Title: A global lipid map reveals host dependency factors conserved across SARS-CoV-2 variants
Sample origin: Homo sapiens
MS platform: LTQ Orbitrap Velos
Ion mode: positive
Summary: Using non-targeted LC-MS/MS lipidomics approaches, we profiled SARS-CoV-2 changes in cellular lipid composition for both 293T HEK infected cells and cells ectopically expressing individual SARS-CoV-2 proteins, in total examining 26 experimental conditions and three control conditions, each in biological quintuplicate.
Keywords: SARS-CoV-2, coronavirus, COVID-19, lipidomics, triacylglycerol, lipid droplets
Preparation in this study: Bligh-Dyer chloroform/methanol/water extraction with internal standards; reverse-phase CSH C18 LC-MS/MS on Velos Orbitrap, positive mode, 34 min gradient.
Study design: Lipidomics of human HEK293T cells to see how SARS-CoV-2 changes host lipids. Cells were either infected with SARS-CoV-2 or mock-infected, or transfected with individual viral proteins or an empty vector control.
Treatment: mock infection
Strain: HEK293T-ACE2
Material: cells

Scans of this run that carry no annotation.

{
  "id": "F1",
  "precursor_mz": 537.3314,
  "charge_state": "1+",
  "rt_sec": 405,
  "peaks": {"192.0636": 0.07, "266.1116": 0.02, "448.3073": 0.07, "463.3113": 0.02, "466.3511": 1.00, "481.3016": 0.14, "509.5000": 0.03, "519.3710": 0.22, "520.4008": 0.03}
}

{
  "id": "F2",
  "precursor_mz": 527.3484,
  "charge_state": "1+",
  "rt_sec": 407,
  "peaks": {"255.1502": 0.74, "327.2390": 0.34, "328.1717": 0.09, "386.2134": 0.68, "428.2982": 0.10, "443.8182": 0.09, "466.4221": 0.13, "468.3688": 0.10, "469.2235": 0.08, "484.3691": 0.11, "509.3147": 0.84, "510.3656": 1.00, "518.2056": 0.35, "518.8251": 0.08}
}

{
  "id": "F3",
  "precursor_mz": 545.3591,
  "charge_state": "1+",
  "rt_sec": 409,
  "peaks": {"104.1069": 0.18, "105.1099": 0.08, "118.9122": 0.07, "140.1641": 0.07, "142.0939": 0.07, "167.9801": 0.47, "184.0740": 1.00, "185.0766": 0.24, "185.9903": 0.21, "362.3095": 0.12, "451.9780": 0.07, "485.2055": 0.45, "503.2112": 0.22, "539.4211": 0.08}
}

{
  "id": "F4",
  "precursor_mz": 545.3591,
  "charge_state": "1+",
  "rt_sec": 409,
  "peaks": {"184.0399": 0.14, "290.1619": 0.03, "346.3127": 0.11, "379.0980": 0.05, "389.2128": 0.04, "402.2769": 0.03, "430.7049": 0.03, "472.2674": 0.05, "485.2041": 1.00, "486.1272": 0.07, "488.4402": 0.03, "503.2214": 0.03, "527.3573": 0.54, "528.3362": 0.13}
}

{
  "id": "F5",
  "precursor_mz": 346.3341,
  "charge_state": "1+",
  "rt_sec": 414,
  "peaks": {"95.0997": 0.07, "134.9059": 0.13, "136.1732": 0.05, "149.1163": 0.06, "163.1454": 0.05, "216.9489": 0.09, "219.1659": 1.00, "254.2834": 0.62, "271.2739": 0.05, "272.3319": 0.34, "284.2969": 0.05, "310.2596": 0.05, "328.2734": 0.20, "329.2216": 0.07}
}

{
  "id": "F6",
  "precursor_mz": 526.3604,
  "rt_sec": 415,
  "peaks": {"255.1980": 1.00, "256.1985": 0.12, "327.2249": 0.05, "420.8958": 0.03, "508.6985": 0.03, "509.3783": 0.14, "517.1935": 0.05, "517.9232": 0.68}
}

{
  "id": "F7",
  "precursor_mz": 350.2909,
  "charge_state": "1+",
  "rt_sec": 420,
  "peaks": {"115.0940": 0.09, "133.1047": 0.14, "135.0842": 0.07, "143.0891": 0.12, "171.1207": 1.00, "218.1572": 0.05}
}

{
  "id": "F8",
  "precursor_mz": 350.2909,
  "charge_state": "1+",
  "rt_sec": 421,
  "peaks": {"103.0289": 0.02, "115.1016": 0.06, "133.0595": 0.02, "143.0297": 0.06, "144.1399": 0.05, "171.0589": 1.00, "209.2371": 0.04, "210.0720": 0.03, "218.1133": 0.94, "247.2572": 0.09, "332.4098": 0.07, "333.2695": 0.37}
}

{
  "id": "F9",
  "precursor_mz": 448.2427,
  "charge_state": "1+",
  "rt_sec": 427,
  "peaks": {"275.2536": 0.06, "281.1002": 0.11, "285.2515": 0.05, "290.2772": 0.08, "343.1318": 0.08, "348.7685": 0.18, "385.0760": 0.06, "388.2476": 0.13, "390.3307": 0.18, "410.3306": 0.07, "420.3910": 0.08, "430.2424": 0.58, "431.3111": 0.37, "439.7306": 1.00}
}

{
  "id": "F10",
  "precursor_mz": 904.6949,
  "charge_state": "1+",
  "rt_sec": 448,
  "peaks": {"173.1378": 0.06, "231.0879": 0.44, "233.0110": 0.14, "288.9778": 0.22, "291.0972": 0.12, "347.2324": 0.15, "349.2301": 0.09, "405.2933": 0.07, "407.1963": 0.13, "483.3453": 0.07, "541.4111": 0.06, "657.5485": 0.06, "886.5053": 0.23, "887.5392": 1.00}
}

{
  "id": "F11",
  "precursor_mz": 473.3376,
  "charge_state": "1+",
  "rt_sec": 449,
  "peaks": {"108.8428": 0.03, "111.8547": 0.03, "124.9548": 0.03, "126.1480": 0.03, "149.0458": 0.03, "150.8448": 0.03, "152.0271": 0.03, "155.0112": 0.03, "162.0475": 0.03, "175.8025": 0.03, "239.9635": 0.03, "301.3245": 0.06, "332.3189": 1.00, "415.1022": 0.03}
}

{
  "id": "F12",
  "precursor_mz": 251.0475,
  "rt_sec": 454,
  "peaks": {"85.0895": 0.04, "97.0996": 0.05, "111.1180": 0.05, "121.1186": 0.04, "123.1186": 0.12, "133.1700": 0.15, "135.1426": 0.04, "175.1026": 0.07, "178.1223": 0.08, "194.9846": 0.25, "209.1252": 0.10, "215.2150": 0.08, "223.1015": 0.05, "233.1842": 1.00}
}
